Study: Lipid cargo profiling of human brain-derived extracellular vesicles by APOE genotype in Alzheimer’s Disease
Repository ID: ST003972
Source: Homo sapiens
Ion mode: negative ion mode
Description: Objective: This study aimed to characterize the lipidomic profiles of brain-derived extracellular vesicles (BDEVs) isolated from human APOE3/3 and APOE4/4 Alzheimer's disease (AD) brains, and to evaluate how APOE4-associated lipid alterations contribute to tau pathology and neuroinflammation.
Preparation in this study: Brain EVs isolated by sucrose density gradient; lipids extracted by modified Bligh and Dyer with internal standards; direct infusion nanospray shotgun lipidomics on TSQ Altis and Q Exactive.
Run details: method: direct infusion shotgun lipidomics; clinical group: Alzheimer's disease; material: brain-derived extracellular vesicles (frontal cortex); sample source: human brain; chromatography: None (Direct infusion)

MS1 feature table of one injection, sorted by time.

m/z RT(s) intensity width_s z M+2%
810.947 64 6.5e4 12 - -
896.568 64 6.2e4 4 - -
698.472 64 5.5e4 4 - -
890.669 64 6.5e4 3 - -
847.628 64 6.4e4 9 - -
870.625 65 5.3e4 5 - -
652.481 66 5.1e4 5 - -
700.487 67 6.4e4 8 - -
827.493 67 6.2e4 5 - -
805.504 67 5.8e4 3 - -
814.597 67 5.8e4 6 - -
965.562 70 6.1e4 7 - -
872.640 70 5.2e4 7 - -
781.540 71 6.6e4 5 - -
756.556 71 6.3e4 8 - -
890.669 71 6.1e4 5 - -
714.303 71 5.9e4 7 - -
724.503 71 5.8e4 6 - -
872.532 71 5.7e4 10 - -
901.629 72 6.3e4 9 - -
819.616 72 6.3e4 20 - -
647.467 73 6.5e4 6 - -
866.660 73 6.5e4 7 - -
632.493 73 6.1e4 6 - -
799.567 73 5.9e4 4 - -
682.575 73 5.7e4 3 - -
583.288 73 5.6e4 5 - -
862.610 73 6.3e4 12 - -
754.517 73 4.9e4 3 - -
881.502 74 6.5e4 9 - -
725.514 76 6.0e4 5 - -
830.593 76 5.2e4 2 - -
763.512 78 6.1e4 19 - -
801.513 78 4.9e4 4 - -
638.369 78 4.7e4 6 - -
854.556 79 6.3e4 9 - -
672.471 79 5.7e4 7 - -
838.525 80 5.6e4 11 - -
619.290 80 5.4e4 3 - -
776.945 80 5.4e4 8 - -
594.380 81 6.6e4 7 - -
648.353 81 6.1e4 8 - -
724.503 82 6.2e4 7 - -
769.572 82 6.0e4 10 - -
903.610 82 5.7e4 10 - -
875.679 83 6.6e4 11 - -
797.518 83 6.3e4 15 - -
847.628 83 4.6e4 8 - -
769.519 83 6.3e4 3 - -
878.668 83 6.3e4 6 - -
799.567 83 6.1e4 9 - -
710.473 83 5.9e4 4 - -
823.629 83 5.8e4 9 - -
794.952 83 5.8e4 5 - -
754.518 86 5.7e4 3 - -
947.516 88 6.4e4 6 - -
727.475 88 6.5e4 5 - -
676.384 88 6.4e4 4 - -
841.537 88 5.4e4 6 - -
939.838 88 5.2e4 6 - -
631.509 89 6.2e4 25 - -
756.557 89 5.7e4 14 - -
842.520 89 5.5e4 5 - -
817.506 89 6.2e4 9 - -
854.555 89 5.3e4 4 - -
976.932 90 6.2e4 21 - -
873.680 91 5.7e4 5 - -
725.514 91 5.2e4 4 - -
797.518 92 6.6e4 7 - -
714.302 92 6.4e4 5 - -
723.519 92 5.9e4 7 - -
591.404 92 5.6e4 17 - -
805.523 92 5.5e4 5 - -
696.375 93 5.6e4 4 - -
580.363 93 5.1e4 4 - -
664.349 93 6.1e4 6 - -
622.373 94 6.6e4 13 - -
910.941 94 6.3e4 9 - -
828.504 94 6.0e4 6 - -
729.545 94 5.5e4 6 - -
745.523 94 6.7e4 7 - -
878.669 94 5.9e4 11 - -
804.957 94 4.5e4 5 - -
608.321 95 6.4e4 7 - -
881.502 95 6.3e4 12 - -
806.572 95 6.2e4 3 - -
880.611 95 6.0e4 5 - -
837.625 95 6.0e4 7 - -
801.512 95 5.4e4 8 - -
896.494 95 6.4e4 9 - -
648.353 95 5.7e4 5 - -
877.511 96 5.4e4 4 - -
876.653 97 6.0e4 10 - -
904.951 98 6.3e4 17 - -
711.627 98 5.3e4 4 - -
950.572 98 4.5e4 3 - -
565.335 98 5.0e4 3 - -
632.493 99 6.0e4 7 - -
821.490 99 5.7e4 5 - -
854.557 99 5.3e4 4 - -
755.544 99 5.2e4 4 - -
700.486 99 6.3e4 6 - -
872.641 99 6.2e4 6 - -
652.480 99 5.0e4 6 - -
606.379 100 5.7e4 5 - -
735.481 101 5.5e4 6 - -
862.610 102 6.4e4 10 - -
593.373 102 5.0e4 5 - -
830.593 102 5.8e4 5 - -
838.525 103 6.3e4 12 - -
903.609 103 5.2e4 4 - -
648.354 104 6.2e4 5 - -
901.629 104 6.1e4 9 - -
560.592 104 5.5e4 6 - -
659.540 104 5.8e4 9 - -
876.590 104 4.5e4 6 - -
709.443 105 6.4e4 12 - -
974.791 105 4.9e4 7 - -
801.512 105 4.9e4 4 - -
696.374 105 6.5e4 6 - -
601.324 105 5.7e4 8 - -
559.288 106 5.7e4 13 - -
622.374 106 5.4e4 7 - -
664.348 107 4.7e4 3 - -
876.653 107 6.1e4 3 - -
805.522 107 6.0e4 10 - -
654.364 107 5.6e4 5 - -
798.567 108 6.7e4 5 - -
672.471 108 6.1e4 5 - -
859.523 108 5.9e4 5 - -
871.537 109 6.3e4 5 - -
847.628 109 6.1e4 12 - -
912.569 109 5.6e4 3 - -
731.489 109 6.6e4 14 - -
740.483 109 6.1e4 4 - -
854.556 113 5.3e4 5 - -
915.526 113 5.3e4 5 - -
804.956 114 6.6e4 7 - -
735.523 114 6.6e4 5 - -
988.847 114 6.4e4 9 - -
898.546 114 6.1e4 9 - -
657.505 114 6.0e4 5 - -
622.373 114 5.4e4 11 - -
758.498 114 5.4e4 4 - -
723.519 114 6.5e4 14 - -
727.530 114 5.8e4 3 - -
787.857 114 5.7e4 18 - -
652.481 114 5.7e4 5 - -
828.541 115 6.1e4 8 - -
846.623 115 5.2e4 4 - -
608.321 115 5.1e4 4 - -
886.511 116 6.2e4 6 - -
779.544 116 4.9e4 4 - -
845.612 116 6.6e4 13 - -
796.601 116 4.7e4 5 - -
939.838 116 4.6e4 4 - -
562.589 117 5.9e4 4 - -
867.523 117 6.5e4 3 - -
647.467 117 6.1e4 5 - -
841.537 117 6.0e4 9 - -
594.380 118 6.4e4 5 - -
842.936 119 6.5e4 7 - -
872.641 119 6.3e4 7 - -
788.584 119 6.2e4 13 - -
750.504 119 6.1e4 5 - -
729.545 119 5.8e4 8 - -
736.406 119 5.6e4 4 - -
687.608 120 6.5e4 7 - -
830.554 120 6.4e4 6 - -
672.470 120 6.0e4 8 - -
559.288 120 5.8e4 9 - -
715.509 120 5.2e4 8 - -
565.335 120 5.1e4 5 - -
696.375 121 5.2e4 4 - -
901.629 121 6.7e4 11 - -
614.529 121 6.4e4 6 - -
740.524 121 6.0e4 6 - -
661.548 121 5.2e4 6 - -
779.544 122 6.3e4 9 - -
725.514 122 6.0e4 5 - -
756.557 123 6.0e4 8 - -
700.486 123 5.8e4 8 - -
740.482 123 5.8e4 5 - -
805.523 123 6.6e4 5 - -
898.546 123 6.2e4 4 - -
728.515 124 6.5e4 4 - -
630.208 124 6.2e4 23 - -
668.380 124 6.1e4 9 - -
565.335 124 5.5e4 3 - -
867.523 125 6.2e4 5 - -
701.997 125 5.9e4 5 - -
872.640 125 5.9e4 5 - -
736.406 125 6.6e4 4 - -
890.604 126 5.2e4 4 - -
819.616 127 6.6e4 33 - -
715.508 127 6.2e4 5 - -
751.510 127 5.6e4 7 - -
918.671 127 6.3e4 5 - -
866.660 128 6.4e4 8 - -
632.493 128 6.2e4 9 - -
875.679 128 6.2e4 4 - -
744.483 128 5.7e4 4 - -
678.363 128 5.5e4 5 - -
872.531 129 5.9e4 7 - -
846.623 129 5.8e4 5 - -
609.951 130 6.2e4 4 - -
807.553 131 6.5e4 6 - -
763.511 131 5.6e4 6 - -
606.379 132 6.7e4 8 - -
865.505 132 6.4e4 10 - -
710.953 132 5.6e4 4 - -
562.589 133 5.8e4 11 - -
672.471 134 6.4e4 7 - -
841.537 134 5.6e4 3 - -
659.948 134 5.6e4 6 - -
622.373 134 6.4e4 12 - -
936.844 134 6.1e4 13 - -
875.679 134 5.8e4 8 - -
788.583 134 5.6e4 7 - -
727.530 135 5.6e4 5 - -
725.514 135 5.5e4 4 - -
830.594 136 4.7e4 4 - -
740.483 136 6.5e4 9 2 -
630.208 136 6.4e4 13 - -
805.544 137 4.9e4 6 - -
628.563 137 6.5e4 4 - -
560.592 137 6.0e4 8 - -
846.531 137 5.2e4 3 - -
827.493 138 6.3e4 7 - -
727.476 139 6.3e4 8 - -
619.289 139 5.1e4 7 - -
647.467 140 6.6e4 5 - -
731.489 140 6.2e4 8 - -
751.510 140 5.1e4 4 - -
901.629 140 4.9e4 2 - -
606.379 140 5.5e4 4 - -
889.579 140 4.9e4 3 - -
654.364 141 6.0e4 6 - -
896.567 141 5.9e4 5 - -
910.941 141 5.5e4 3 - -
676.950 141 5.1e4 5 - -
763.512 141 6.2e4 5 - -
698.472 141 5.5e4 6 - -
600.533 141 5.4e4 8 - -
892.647 142 6.4e4 10 - -
709.442 142 5.8e4 8 - -
715.510 142 5.7e4 8 - -
614.529 142 4.9e4 7 - -
779.545 142 6.6e4 15 - -
703.508 142 6.6e4 20 - -
794.569 142 6.6e4 4 - -
867.523 142 6.5e4 17 - -
591.404 142 6.4e4 4 - -
851.565 143 6.2e4 19 - -
835.648 144 6.4e4 7 - -
769.573 145 5.4e4 7 - -
751.510 145 5.2e4 3 - -
728.527 145 6.2e4 6 - -
647.467 146 6.4e4 13 - -
710.472 146 6.0e4 5 - -
788.584 147 6.5e4 10 - -
828.505 147 5.7e4 5 - -
565.334 147 5.2e4 4 - -
652.481 148 6.3e4 7 - -
877.510 148 6.0e4 4 - -
872.640 148 5.2e4 4 - -
763.512 148 5.9e4 5 - -
915.526 149 6.7e4 25 - -
950.571 149 5.8e4 4 - -
817.506 149 5.7e4 7 - -
745.523 149 5.2e4 4 - -
654.364 149 5.2e4 5 - -
714.302 149 5.2e4 4 - -
830.520 149 5.1e4 7 - -
785.519 149 5.9e4 12 - -
709.443 149 5.7e4 4 - -
914.505 150 6.0e4 5 - -
660.956 150 5.8e4 5 - -
804.956 151 6.5e4 15 - -
668.380 151 6.1e4 4 - -
619.290 151 5.9e4 5 - -
727.530 151 5.9e4 6 - -
620.358 151 5.6e4 6 - -
700.989 151 5.3e4 5 - -
810.494 151 5.9e4 7 - -
779.545 151 5.5e4 3 - -
697.482 152 6.3e4 13 - -
740.483 152 6.5e4 12 - -
819.553 152 6.4e4 6 - -
805.504 154 6.2e4 5 - -
709.443 154 5.5e4 8 - -
687.608 154 4.8e4 6 - -
606.379 155 6.2e4 6 - -
896.567 155 5.7e4 3 - -
580.363 155 5.3e4 2 - -
820.952 155 5.2e4 6 - -
830.520 156 5.2e4 2 - -
732.485 156 5.8e4 7 - -
727.530 157 6.0e4 5 - -
601.324 158 5.2e4 6 - -
854.555 158 5.0e4 8 - -
781.539 159 5.6e4 10 - -
827.565 159 6.1e4 11 - -
813.586 159 5.8e4 15 - -
661.548 160 6.2e4 7 - -
827.493 160 5.5e4 6 - -
810.494 160 5.0e4 4 - -
745.523 161 5.7e4 8 - -
830.554 161 5.2e4 5 - -
731.489 162 6.2e4 11 - -
687.608 162 4.8e4 4 - -
820.486 162 5.7e4 6 - -
710.953 162 5.2e4 11 - -
583.288 162 5.2e4 7 - -
866.660 163 6.3e4 9 - -
668.380 163 6.0e4 11 - -
853.510 163 5.9e4 11 - -
732.485 163 5.6e4 5 - -
845.612 163 5.9e4 5 - -
606.379 164 6.3e4 5 - -
794.568 164 5.9e4 4 - -
709.945 164 6.5e4 4 - -
830.520 164 6.3e4 14 - -
701.496 164 6.1e4 9 - -
871.535 165 5.2e4 3 - -
751.509 165 5.2e4 4 - -
878.668 165 6.3e4 13 - -
714.302 165 6.1e4 16 - -
769.572 166 6.5e4 7 - -
626.952 166 6.4e4 4 - -
728.526 166 5.9e4 6 - -
805.523 166 5.9e4 6 - -
725.514 166 5.8e4 7 - -
814.598 166 5.6e4 4 - -
648.353 167 6.7e4 10 - -
763.527 167 6.5e4 5 - -
889.581 167 6.2e4 6 - -
733.492 167 4.6e4 4 - -
745.523 167 5.6e4 5 - -
975.837 167 5.5e4 5 - -
698.605 167 5.4e4 7 - -
668.380 169 6.4e4 5 - -
881.502 169 6.2e4 7 - -
736.406 169 6.2e4 4 - -
644.559 169 4.6e4 3 - -
700.486 170 6.6e4 15 - -
872.531 171 5.0e4 4 - -
810.494 172 6.0e4 9 - -
880.612 172 5.8e4 4 - -
756.556 172 5.6e4 6 - -
779.522 172 5.0e4 4 - -
571.498 172 5.7e4 9 - -
914.541 173 6.4e4 5 - -
740.482 173 6.3e4 5 - -
559.288 173 6.2e4 12 - -
601.462 173 6.0e4 4 - -
654.364 173 5.6e4 4 - -
763.511 173 5.0e4 4 - -
591.404 173 4.8e4 6 - -
838.525 173 6.2e4 9 - -
710.953 173 5.8e4 7 - -
675.943 173 5.5e4 5 - -
937.943 173 5.4e4 4 - -
727.529 173 5.3e4 7 - -
807.553 174 6.5e4 17 - -
731.489 174 6.2e4 6 - -
939.838 174 6.1e4 7 - -
915.526 174 6.1e4 5 - -
773.555 174 5.9e4 16 - -
696.375 176 5.7e4 5 - -
606.379 176 5.1e4 5 - -
728.527 176 5.6e4 4 - -
813.586 177 5.7e4 6 - -
768.959 177 5.5e4 7 - -
727.476 177 5.0e4 4 - -
608.321 178 6.2e4 5 - -
754.577 178 5.5e4 4 - -
838.526 180 5.9e4 3 - -
660.956 181 5.1e4 5 - -
889.581 182 6.4e4 4 - -
975.837 182 5.9e4 17 - -
725.514 182 6.2e4 7 - -
788.508 182 5.8e4 4 - -
875.679 182 5.4e4 2 - -
622.374 183 5.8e4 4 - -
925.928 183 5.1e4 6 - -
746.513 183 6.0e4 4 - -
710.974 184 6.4e4 5 - -
854.556 184 4.9e4 7 - -
958.923 185 6.5e4 4 - -
845.612 185 6.2e4 6 - -
896.494 185 4.3e4 2 - -
608.321 186 5.8e4 7 - -
875.931 186 6.1e4 5 - -
654.949 186 5.0e4 3 - -
676.950 187 5.7e4 5 - -
845.631 187 6.4e4 9 - -
810.494 187 5.3e4 9 - -
878.669 188 6.4e4 3 - -
752.536 188 4.8e4 4 - -
